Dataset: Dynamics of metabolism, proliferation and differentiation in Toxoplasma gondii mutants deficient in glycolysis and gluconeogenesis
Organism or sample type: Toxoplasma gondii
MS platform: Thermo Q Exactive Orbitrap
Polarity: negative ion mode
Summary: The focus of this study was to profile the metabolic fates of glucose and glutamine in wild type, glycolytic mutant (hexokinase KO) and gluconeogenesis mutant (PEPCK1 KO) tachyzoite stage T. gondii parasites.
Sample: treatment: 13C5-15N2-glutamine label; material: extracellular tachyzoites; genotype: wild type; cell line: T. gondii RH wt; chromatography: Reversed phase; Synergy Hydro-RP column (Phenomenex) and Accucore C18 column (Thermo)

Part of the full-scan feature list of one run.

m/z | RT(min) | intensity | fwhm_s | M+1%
528.073 | 1.60 | 5.7e5 | 11 | -
372.147 | 1.60 | 5.5e5 | 6 | -
217.029 | 1.60 | 4.4e5 | 8 | -
107.065 | 1.61 | 1.2e6 | 13 | -
325.949 | 1.61 | 1.1e6 | 15 | -
303.070 | 1.61 | 1.0e6 | 4 | 12
267.074 | 1.61 | 7.4e5 | 3 | -
413.968 | 1.61 | 4.9e5 | 13 | -
269.987 | 1.61 | 1.3e6 | 16 | -
390.172 | 1.61 | 8.4e5 | 9 | -
267.978 | 1.61 | 5.6e5 | 13 | -
173.056 | 1.62 | 1.5e6 | 3 | -
281.036 | 1.62 | 6.3e5 | 6 | -
443.863 | 1.62 | 5.7e5 | 11 | -
441.166 | 1.62 | 5.6e5 | 3 | -
291.037 | 1.62 | 5.4e5 | 3 | -
530.927 | 1.62 | 5.3e5 | 13 | -
243.062 | 1.62 | 5.3e5 | 4 | -
301.107 | 1.62 | 5.2e5 | 2 | -
361.065 | 1.62 | 4.2e5 | 2 | -
233.078 | 1.62 | 1.4e7 | 3 | 8
302.066 | 1.62 | 1.1e7 | 3 | -
247.093 | 1.62 | 9.4e6 | 9 | 9
261.073 | 1.62 | 6.7e6 | 11 | 13
137.027 | 1.62 | 4.5e6 | 3 | -
256.059 | 1.62 | 4.1e6 | 10 | -
203.067 | 1.62 | 3.7e6 | 8 | 9
304.063 | 1.62 | 3.3e6 | 3 | 12
211.108 | 1.62 | 3.0e6 | 4 | 14
201.087 | 1.62 | 2.5e6 | 3 | -
394.130 | 1.62 | 2.5e6 | 3 | 16
279.039 | 1.62 | 2.2e6 | 3 | -
299.079 | 1.62 | 2.1e6 | 3 | -
274.105 | 1.62 | 1.6e6 | 9 | -
231.062 | 1.62 | 1.5e6 | 12 | -
258.056 | 1.62 | 1.4e6 | 8 | -
170.832 | 1.62 | 1.3e6 | 7 | -
215.103 | 1.62 | 1.1e6 | 3 | -
455.182 | 1.62 | 1.0e6 | 7 | -
243.099 | 1.62 | 9.9e5 | 15 | -
471.177 | 1.62 | 9.7e5 | 2 | -
401.146 | 1.62 | 9.6e5 | 3 | -
485.193 | 1.62 | 9.2e5 | 2 | -
168.835 | 1.62 | 8.9e5 | 7 | -
229.083 | 1.62 | 8.8e5 | 11 | -
304.115 | 1.62 | 8.1e5 | 3 | -
135.970 | 1.62 | 7.6e5 | 4 | -
281.055 | 1.62 | 5.3e5 | 3 | -
194.083 | 1.62 | 4.2e5 | 2 | -
279.127 | 1.62 | 4.1e5 | 3 | -
152.059 | 1.62 | 3.4e7 | 11 | -
270.798 | 1.62 | 3.3e6 | 16 | -
217.048 | 1.62 | 2.5e6 | 8 | -
532.924 | 1.62 | 4.9e5 | 9 | -
294.825 | 1.62 | 4.6e5 | 6 | -
147.042 | 1.63 | 1.4e6 | 12 | -
504.630 | 1.63 | 4.9e5 | 11 | -
703.944 | 1.63 | 4.2e5 | 12 | -
219.045 | 1.63 | 8.0e5 | 8 | -
470.098 | 1.63 | 7.2e5 | 12 | -
172.829 | 1.64 | 8.0e5 | 6 | -
207.836 | 1.64 | 5.5e5 | 4 | -
272.795 | 1.64 | 1.3e6 | 15 | -
412.141 | 1.64 | 9.5e5 | 13 | -
212.886 | 1.64 | 8.9e5 | 13 | -
205.839 | 1.64 | 4.8e5 | 4 | -
239.016 | 1.65 | 8.2e5 | 14 | -
356.010 | 1.65 | 5.6e5 | 13 | -
292.828 | 1.65 | 4.7e5 | 7 | -
199.804 | 1.65 | 4.6e5 | 9 | -
330.801 | 1.65 | 5.0e5 | 14 | -
319.951 | 1.65 | 4.1e5 | 14 | -
151.062 | 1.66 | 1.6e6 | 16 | -
475.191 | 1.66 | 2.6e6 | 15 | -
151.055 | 1.66 | 1.9e6 | 15 | -
218.086 | 1.66 | 9.2e5 | 9 | -
309.922 | 1.66 | 6.6e5 | 12 | -
270.846 | 1.66 | 5.4e5 | 10 | -
272.843 | 1.66 | 5.1e5 | 12 | -
128.034 | 1.67 | 6.3e6 | 13 | -
137.026 | 1.67 | 4.8e6 | 2 | -
470.113 | 1.67 | 1.3e6 | 13 | -
133.051 | 1.67 | 1.3e6 | 12 | -
146.045 | 1.67 | 1.0e6 | 11 | -
164.835 | 1.67 | 1.0e6 | 10 | -
197.807 | 1.67 | 9.3e5 | 11 | -
136.052 | 1.67 | 8.7e5 | 12 | -
129.031 | 1.67 | 4.0e5 | 7 | -
434.123 | 1.67 | 1.1e6 | 13 | -
300.049 | 1.67 | 4.1e5 | 6 | -
417.007 | 1.68 | 6.1e5 | 14 | -
134.006 | 1.68 | 4.9e5 | 7 | -
331.080 | 1.68 | 4.0e5 | 3 | -
357.051 | 1.68 | 2.5e6 | 13 | 10
272.019 | 1.68 | 7.7e5 | 10 | -
454.086 | 1.68 | 4.4e5 | 11 | -
319.031 | 1.69 | 5.6e5 | 14 | -
415.010 | 1.69 | 1.7e6 | 13 | -
246.081 | 1.69 | 8.5e5 | 10 | -
318.131 | 1.70 | 8.5e5 | 9 | -
258.110 | 1.70 | 6.1e5 | 7 | -
232.102 | 1.70 | 5.6e5 | 9 | -
191.019 | 1.70 | 4.8e5 | 8 | -
180.066 | 1.70 | 4.6e5 | 13 | -
137.027 | 1.70 | 5.1e6 | 2 | -
472.968 | 1.70 | 7.9e5 | 13 | -
136.023 | 1.70 | 6.6e5 | 6 | -
195.033 | 1.70 | 6.5e5 | 11 | -
617.132 | 1.70 | 5.8e5 | 7 | -
214.883 | 1.70 | 5.7e5 | 14 | -
335.069 | 1.70 | 1.9e6 | 11 | -
199.969 | 1.70 | 1.0e6 | 13 | -
253.060 | 1.70 | 8.7e5 | 8 | -
390.159 | 1.70 | 6.7e5 | 13 | -
476.194 | 1.70 | 5.6e5 | 11 | -
133.013 | 1.71 | 1.7e6 | 6 | -
134.048 | 1.71 | 1.3e8 | 13 | 0
217.083 | 1.71 | 1.0e7 | 11 | -
245.078 | 1.71 | 8.8e6 | 10 | -
133.045 | 1.71 | 6.7e6 | 13 | -
231.098 | 1.71 | 5.4e6 | 10 | -
137.026 | 1.71 | 5.0e6 | 1 | -
275.089 | 1.71 | 3.7e6 | 13 | 12
259.094 | 1.71 | 3.6e6 | 10 | -
187.072 | 1.71 | 3.0e6 | 9 | -
147.029 | 1.71 | 8.5e5 | 10 | -
306.076 | 1.71 | 8.4e5 | 15 | -
288.120 | 1.71 | 8.3e5 | 6 | -
195.810 | 1.71 | 7.4e5 | 8 | -
188.056 | 1.71 | 6.5e5 | 7 | -
335.092 | 1.71 | 5.9e5 | 11 | -
309.098 | 1.71 | 5.4e5 | 11 | -
187.041 | 1.71 | 4.3e5 | 6 | -
354.108 | 1.71 | 4.1e5 | 3 | -
162.838 | 1.72 | 2.7e6 | 10 | -
269.106 | 1.72 | 1.2e6 | 9 | -
510.048 | 1.72 | 4.1e5 | 13 | -
295.984 | 1.72 | 4.1e5 | 9 | -
151.068 | 1.73 | 1.2e6 | 7 | -
137.027 | 1.74 | 3.8e6 | 2 | -
170.025 | 1.74 | 2.6e6 | 10 | -
251.963 | 1.74 | 9.4e5 | 12 | -
150.030 | 1.74 | 7.2e5 | 14 | -
160.841 | 1.74 | 2.8e6 | 11 | -
134.092 | 1.74 | 4.8e5 | 9 | -
294.891 | 1.74 | 4.2e5 | 9 | -
254.008 | 1.75 | 7.1e5 | 10 | -
172.022 | 1.76 | 9.7e5 | 11 | -
259.995 | 1.76 | 6.9e5 | 10 | -
317.954 | 1.77 | 6.1e5 | 13 | -
122.024 | 1.77 | 5.4e5 | 9 | -
452.089 | 1.77 | 1.0e6 | 12 | -
349.046 | 1.77 | 4.0e5 | 5 | -
303.037 | 1.78 | 4.6e5 | 10 | -
137.027 | 1.78 | 1.8e6 | 3 | -
249.966 | 1.79 | 1.5e6 | 12 | -
191.004 | 1.79 | 6.2e5 | 11 | -
185.993 | 1.79 | 6.2e5 | 10 | -
192.007 | 1.79 | 1.2e7 | 13 | -
194.004 | 1.79 | 4.0e6 | 13 | -
202.036 | 1.79 | 2.2e6 | 16 | -
291.088 | 1.79 | 1.6e6 | 5 | -
307.925 | 1.79 | 6.8e5 | 12 | -
407.005 | 1.79 | 5.0e5 | 4 | -
238.025 | 1.80 | 4.6e5 | 10 | -
260.097 | 1.80 | 4.2e5 | 4 | -
330.131 | 1.80 | 1.0e6 | 11 | 18
253.999 | 1.80 | 5.7e5 | 6 | -
302.136 | 1.81 | 9.4e5 | 4 | 12
606.075 | 1.81 | 5.4e5 | 16 | -
338.113 | 1.81 | 6.0e5 | 5 | -
360.142 | 1.81 | 5.4e5 | 5 | -
376.139 | 1.81 | 4.2e5 | 3 | -
279.057 | 1.82 | 1.0e6 | 4 | -
249.055 | 1.82 | 6.9e5 | 9 | -
314.136 | 1.82 | 1.7e6 | 4 | -
344.147 | 1.82 | 1.3e6 | 4 | 15
458.186 | 1.82 | 6.9e5 | 3 | -
180.988 | 1.82 | 6.4e5 | 3 | -
303.088 | 1.82 | 5.4e5 | 4 | -
280.102 | 1.82 | 4.3e5 | 3 | -
178.991 | 1.82 | 1.9e6 | 3 | -
130.086 | 1.82 | 1.5e6 | 7 | -
120.028 | 1.82 | 1.3e6 | 3 | -
357.089 | 1.82 | 8.6e5 | 3 | -
219.077 | 1.82 | 7.6e5 | 3 | -
200.973 | 1.82 | 7.3e5 | 3 | -
371.157 | 1.82 | 7.2e5 | 5 | -
174.977 | 1.82 | 5.1e5 | 3 | -
121.032 | 1.83 | 2.2e7 | 3 | -
117.018 | 1.83 | 5.1e6 | 4 | 8
281.106 | 1.83 | 3.6e6 | 4 | -
277.060 | 1.83 | 3.0e6 | 4 | 11
381.114 | 1.83 | 4.5e5 | 5 | -
190.036 | 1.83 | 6.9e5 | 5 | -
293.055 | 1.83 | 6.3e5 | 5 | -
278.071 | 1.83 | 6.0e5 | 3 | -
258.932 | 1.84 | 4.6e5 | 3 | -
213.124 | 1.84 | 8.9e5 | 4 | -
479.182 | 1.84 | 4.1e5 | 4 | -
